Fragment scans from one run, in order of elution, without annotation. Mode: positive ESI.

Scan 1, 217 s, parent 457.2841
+ (up to 5%): 396.991 | ++ (5 to 25%): 341.235, 397.262 | ++++ (over 60%): 323.226, 457.282

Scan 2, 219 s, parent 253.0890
++ (5 to 25%): 134.979, 253.089 | +++ (25 to 60%): 59.063 | ++++ (over 60%): 116.969, 195.036

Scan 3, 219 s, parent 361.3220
+ (up to 5%): 217.017 | ++ (5 to 25%): 58.077, 106.041, 125.129, 164.085, 343.293, 361.318 | +++ (25 to 60%): 163.075, 240.988, 267.275 | ++++ (over 60%): 343.312

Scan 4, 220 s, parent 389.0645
+ (up to 5%): 134.978 | ++ (5 to 25%): 371.053, 389.065 | +++ (25 to 60%): 116.968 | ++++ (over 60%): 195.037

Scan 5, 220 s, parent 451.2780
++ (5 to 25%): 304.865 | +++ (25 to 60%): 195.039, 342.300, 390.978, 416.355 | ++++ (over 60%): 59.062

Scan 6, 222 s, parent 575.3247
++ (5 to 25%): 381.295 | +++ (25 to 60%): 575.326 | ++++ (over 60%): 217.018

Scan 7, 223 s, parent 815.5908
++ (5 to 25%): 323.225, 341.237, 397.263, 415.270, 663.525, 681.530 | +++ (25 to 60%): 755.569 | ++++ (over 60%): 457.283, 815.589

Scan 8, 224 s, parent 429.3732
++++ (over 60%): 165.089

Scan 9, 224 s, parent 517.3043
+ (up to 5%): 475.294 | ++ (5 to 25%): 341.234, 397.261 | +++ (25 to 60%): 323.225 | ++++ (over 60%): 457.281

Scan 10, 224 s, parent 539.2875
++ (5 to 25%): 213.006, 405.225, 539.280 | ++++ (over 60%): 479.264

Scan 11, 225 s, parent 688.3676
+ (up to 5%): 82.095, 219.083 | ++ (5 to 25%): 187.040, 285.171, 511.254, 549.261 | +++ (25 to 60%): 431.225, 508.903, 551.279 | ++++ (over 60%): 671.337, 688.359

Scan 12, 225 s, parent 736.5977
+ (up to 5%): 557.944 | ++ (5 to 25%): 245.159, 267.268, 268.273, 323.225, 343.310, 378.347, 415.270, 736.598 | +++ (25 to 60%): 341.304, 342.308, 359.316, 361.318, 376.341, 377.344 | ++++ (over 60%): 360.318, 378.289, 557.442

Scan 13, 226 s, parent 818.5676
+ (up to 5%): 341.236, 397.263, 478.267, 755.568 | ++ (5 to 25%): 323.225 | +++ (25 to 60%): 460.257 | ++++ (over 60%): 818.564

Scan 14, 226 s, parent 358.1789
++ (5 to 25%): 152.067, 256.968, 298.308 | ++++ (over 60%): 341.093

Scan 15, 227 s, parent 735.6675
++ (5 to 25%): 267.268, 268.272 | +++ (25 to 60%): 376.342, 377.346 | ++++ (over 60%): 341.305, 342.309, 359.317, 360.319

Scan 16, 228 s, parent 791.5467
+ (up to 5%): 341.235, 381.296, 451.254, 489.311 | ++ (5 to 25%): 323.225, 397.263, 415.273, 433.235, 663.520, 681.536 | +++ (25 to 60%): 755.571 | ++++ (over 60%): 791.545

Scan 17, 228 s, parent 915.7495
+++ (25 to 60%): 378.290, 736.594 | ++++ (over 60%): 557.442

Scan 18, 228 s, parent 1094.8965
+ (up to 5%): 376.347, 377.344 | ++ (5 to 25%): 915.755 | +++ (25 to 60%): 378.291, 736.597 | ++++ (over 60%): 557.443

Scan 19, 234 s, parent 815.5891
+ (up to 5%): 415.272 | ++ (5 to 25%): 323.227, 341.237, 397.261, 663.523, 681.537 | +++ (25 to 60%): 755.572 | ++++ (over 60%): 457.284, 815.589

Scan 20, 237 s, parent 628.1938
+ (up to 5%): 568.301 | ++ (5 to 25%): 207.033, 223.063, 267.000, 281.051, 297.081, 341.019, 429.090, 445.118, 593.156, 611.171 | +++ (25 to 60%): 628.195 | ++++ (over 60%): 355.071, 371.102

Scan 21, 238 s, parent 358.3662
+ (up to 5%): 106.089, 152.063, 229.038, 243.116, 256.966, 341.178 | ++ (5 to 25%): 340.358 | +++ (25 to 60%): 341.092 | ++++ (over 60%): 358.369

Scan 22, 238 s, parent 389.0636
+ (up to 5%): 134.979 | ++ (5 to 25%): 371.054, 389.063 | +++ (25 to 60%): 116.968 | ++++ (over 60%): 195.036

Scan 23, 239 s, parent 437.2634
+ (up to 5%): 274.973 | ++ (5 to 25%): 59.065, 149.026, 195.038, 374.261, 397.269, 419.228 | +++ (25 to 60%): 59.060, 256.964, 389.238, 420.329 | ++++ (over 60%): 437.265

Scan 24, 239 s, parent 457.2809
+ (up to 5%): 396.991 | ++ (5 to 25%): 341.239, 397.266 | ++++ (over 60%): 323.227, 457.283

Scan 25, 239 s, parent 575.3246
++ (5 to 25%): 381.290, 558.409, 575.327 | ++++ (over 60%): 217.018

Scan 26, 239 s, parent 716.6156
++ (5 to 25%): 381.295, 716.611 | ++++ (over 60%): 358.310

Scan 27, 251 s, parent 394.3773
+ (up to 5%): 293.014 | ++ (5 to 25%): 57.076, 133.084, 152.033, 167.040, 169.039, 232.984, 281.171, 377.274, 377.345 | +++ (25 to 60%): 149.024, 150.026, 151.027, 195.120, 377.326 | ++++ (over 60%): 59.063

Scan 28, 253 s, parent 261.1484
++ (5 to 25%): 99.985, 141.003, 159.036, 160.001, 201.067, 220.058 | +++ (25 to 60%): 158.996 | ++++ (over 60%): 98.976

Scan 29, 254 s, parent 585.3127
++ (5 to 25%): 116.968 | ++++ (over 60%): 195.037

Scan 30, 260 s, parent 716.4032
+ (up to 5%): 395.196 | ++ (5 to 25%): 119.085, 285.172, 417.231, 431.227, 563.287, 573.389 | +++ (25 to 60%): 565.303 | ++++ (over 60%): 699.372, 716.398

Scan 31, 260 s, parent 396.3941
+ (up to 5%): 113.134 | ++ (5 to 25%): 71.088, 101.061, 249.079, 261.146, 379.353 | +++ (25 to 60%): 59.063, 379.213, 396.396 | ++++ (over 60%): 149.024

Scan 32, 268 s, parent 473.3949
+ (up to 5%): 413.253 | ++ (5 to 25%): 116.969, 237.088, 414.276 | +++ (25 to 60%): 195.036, 279.095 | ++++ (over 60%): 59.063, 473.398

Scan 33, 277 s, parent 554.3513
+ (up to 5%): 360.324 | +++ (25 to 60%): 554.351 | ++++ (over 60%): 217.018

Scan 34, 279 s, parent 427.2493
+ (up to 5%): 192.983, 196.977, 197.007, 232.986, 261.080, 263.067, 265.077, 277.076, 279.084, 329.142, 347.145 | ++ (5 to 25%): 164.987, 179.001, 180.980, 194.996, 247.063 | ++++ (over 60%): 427.251

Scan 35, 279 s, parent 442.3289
+ (up to 5%): 360.353 | ++ (5 to 25%): 104.993, 407.259, 425.354 | ++++ (over 60%): 360.325

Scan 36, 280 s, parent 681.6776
+++ (25 to 60%): 681.685 | ++++ (over 60%): 344.350

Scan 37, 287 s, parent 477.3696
++ (5 to 25%): 116.970, 442.300, 460.264 | ++++ (over 60%): 59.062, 477.367

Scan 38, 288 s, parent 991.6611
+ (up to 5%): 215.144, 241.063, 241.198, 297.128, 377.085, 643.307, 679.385 | ++ (5 to 25%): 223.051, 271.205, 279.117, 335.176, 397.059, 433.158, 565.239 | +++ (25 to 60%): 453.124, 509.185, 621.313 | ++++ (over 60%): 991.664

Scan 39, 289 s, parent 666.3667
++ (5 to 25%): 509.186, 565.247 | ++++ (over 60%): 621.309, 666.367

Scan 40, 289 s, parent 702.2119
++ (5 to 25%): 223.065, 267.000, 281.050, 297.084, 341.020, 445.116, 519.139, 667.161 | +++ (25 to 60%): 355.072, 371.101, 429.089 | ++++ (over 60%): 643.293, 644.296, 702.208

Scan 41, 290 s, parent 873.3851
+ (up to 5%): 643.305, 873.391 | ++ (5 to 25%): 59.063, 643.281 | +++ (25 to 60%): 195.034 | ++++ (over 60%): 253.089, 679.358

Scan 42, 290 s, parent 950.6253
+ (up to 5%): 747.396, 803.472, 897.575 | ++ (5 to 25%): 259.169, 509.177, 543.293, 565.247, 599.359, 621.358, 638.339, 691.343, 709.358, 765.423, 821.484, 859.516, 877.529 | +++ (25 to 60%): 621.309 | ++++ (over 60%): 950.632

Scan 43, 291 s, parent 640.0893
+ (up to 5%): 454.125, 455.128 | ++ (5 to 25%): 510.187, 511.190, 566.249, 567.253, 622.313 | ++++ (over 60%): 623.315

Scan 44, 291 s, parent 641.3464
+ (up to 5%): 567.252 | ++ (5 to 25%): 511.189, 512.193, 568.250, 623.314, 641.345 | ++++ (over 60%): 624.318

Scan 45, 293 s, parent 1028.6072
++ (5 to 25%): 509.183, 565.245, 1028.614 | +++ (25 to 60%): 638.336 | ++++ (over 60%): 621.310

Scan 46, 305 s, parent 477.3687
++ (5 to 25%): 195.034, 361.106 | ++++ (over 60%): 59.063, 477.374

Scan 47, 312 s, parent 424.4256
++ (5 to 25%): 239.151, 407.332 | ++++ (over 60%): 59.063, 424.427

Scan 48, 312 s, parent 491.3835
+ (up to 5%): 59.083 | ++ (5 to 25%): 456.377 | +++ (25 to 60%): 456.352 | ++++ (over 60%): 59.062, 491.382

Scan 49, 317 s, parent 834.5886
+ (up to 5%): 264.271, 462.461, 654.534, 697.545, 749.466, 772.454, 774.477 | ++ (5 to 25%): 184.073, 236.237, 474.464, 510.482, 774.512, 776.480 | ++++ (over 60%): 492.477, 816.584, 834.587

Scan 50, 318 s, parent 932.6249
+ (up to 5%): 637.424, 785.456 | ++ (5 to 25%): 803.468, 841.518, 859.501, 859.534, 872.471 | +++ (25 to 60%): 897.588 | ++++ (over 60%): 259.170, 915.598, 932.615

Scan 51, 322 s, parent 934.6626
++ (5 to 25%): 415.175, 563.227, 583.363, 619.288, 639.426, 787.478, 843.540, 861.550, 899.603 | +++ (25 to 60%): 471.238, 527.300, 581.236, 637.300, 675.352, 731.414, 805.488 | ++++ (over 60%): 693.363, 749.425

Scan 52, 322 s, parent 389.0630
+ (up to 5%): 134.979 | ++ (5 to 25%): 371.053, 389.064 | +++ (25 to 60%): 116.969 | ++++ (over 60%): 195.036

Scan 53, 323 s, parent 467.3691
+ (up to 5%): 356.983, 465.855 | ++ (5 to 25%): 381.298, 435.344 | ++++ (over 60%): 467.368

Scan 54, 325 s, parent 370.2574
+ (up to 5%): 86.098, 118.923, 136.932, 166.065, 180.956, 184.079, 222.016, 222.022, 240.036, 252.147, 260.238, 263.235 | ++ (5 to 25%): 162.947, 262.253, 361.252 | ++++ (over 60%): 370.257

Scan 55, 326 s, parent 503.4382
+ (up to 5%): 147.078 | ++ (5 to 25%): 309.137, 323.222, 429.366, 445.363 | ++++ (over 60%): 59.062, 503.437

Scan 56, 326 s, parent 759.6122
+++ (25 to 60%): 184.073 | ++++ (over 60%): 701.557

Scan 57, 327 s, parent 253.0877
++ (5 to 25%): 134.979, 253.090 | +++ (25 to 60%): 59.064 | ++++ (over 60%): 116.969, 195.037

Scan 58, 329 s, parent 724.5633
++ (5 to 25%): 540.473, 664.467 | ++++ (over 60%): 541.478, 665.469

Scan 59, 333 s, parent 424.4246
++ (5 to 25%): 239.151, 407.343 | +++ (25 to 60%): 424.427 | ++++ (over 60%): 59.063

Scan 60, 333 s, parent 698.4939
+ (up to 5%): 385.299, 515.465, 519.369, 639.446, 681.454 | ++ (5 to 25%): 119.085 | +++ (25 to 60%): 653.440 | ++++ (over 60%): 698.499

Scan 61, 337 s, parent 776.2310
+ (up to 5%): 185.076, 223.064, 389.112, 415.035, 593.456 | ++ (5 to 25%): 184.074, 266.997, 281.050, 297.084, 341.018, 429.089, 445.119, 503.107, 717.456, 741.195 | +++ (25 to 60%): 355.071, 371.101 | ++++ (over 60%): 776.231

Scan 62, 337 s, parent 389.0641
++ (5 to 25%): 371.057, 389.067 | +++ (25 to 60%): 116.969 | ++++ (over 60%): 195.037

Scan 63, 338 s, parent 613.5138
+ (up to 5%): 105.071, 355.065, 458.019, 488.057 | ++ (5 to 25%): 59.061, 195.037, 327.289, 448.990 | ++++ (over 60%): 613.515

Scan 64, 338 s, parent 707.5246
+ (up to 5%): 261.099, 524.504 | ++ (5 to 25%): 59.063, 184.070, 185.075, 513.468, 664.473 | +++ (25 to 60%): 184.079, 648.504 | ++++ (over 60%): 707.524

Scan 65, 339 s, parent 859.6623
+ (up to 5%): 283.019, 469.366, 577.526, 599.495, 625.543, 652.458, 712.554, 777.524, 799.491, 799.527, 841.668, 842.508, 856.867, 856.925 | ++ (5 to 25%): 184.072, 413.267, 625.515 | ++++ (over 60%): 859.665

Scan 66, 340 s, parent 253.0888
++ (5 to 25%): 134.980, 253.090 | +++ (25 to 60%): 59.063 | ++++ (over 60%): 116.969, 195.037

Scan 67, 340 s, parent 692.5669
+ (up to 5%): 187.084, 390.380, 390.393, 599.234 | ++ (5 to 25%): 184.073, 185.077, 186.078 | ++++ (over 60%): 692.568

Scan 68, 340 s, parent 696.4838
+ (up to 5%): 579.536, 661.458 | ++ (5 to 25%): 119.087, 133.066, 513.508, 581.532 | +++ (25 to 60%): 696.490 | ++++ (over 60%): 679.451

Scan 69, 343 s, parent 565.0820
++ (5 to 25%): 195.037, 268.950, 329.005, 565.081 | ++++ (over 60%): 371.055

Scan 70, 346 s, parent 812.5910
++ (5 to 25%): 184.073 | +++ (25 to 60%): 812.603 | ++++ (over 60%): 754.536

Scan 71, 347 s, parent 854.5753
+ (up to 5%): 810.495, 837.553 | ++ (5 to 25%): 184.073, 577.518 | ++++ (over 60%): 854.567

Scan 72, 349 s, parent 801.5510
+ (up to 5%): 742.453 | ++ (5 to 25%): 730.554, 743.543, 780.563, 781.564, 784.535 | +++ (25 to 60%): 184.073 | ++++ (over 60%): 219.174

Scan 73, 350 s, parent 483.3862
+ (up to 5%): 59.065, 87.025, 133.090, 143.085, 195.037, 199.122, 228.205, 283.180, 284.173, 409.333, 427.373, 466.375 | ++ (5 to 25%): 117.038, 409.355 | ++++ (over 60%): 483.388

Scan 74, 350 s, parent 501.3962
++ (5 to 25%): 117.035, 199.109, 409.349 | +++ (25 to 60%): 341.309 | ++++ (over 60%): 483.387

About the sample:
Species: Homo sapiens
Run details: method: positive mode QTOF; material: fasted plasma; clinical group: bipolar disorder (type I)
Title: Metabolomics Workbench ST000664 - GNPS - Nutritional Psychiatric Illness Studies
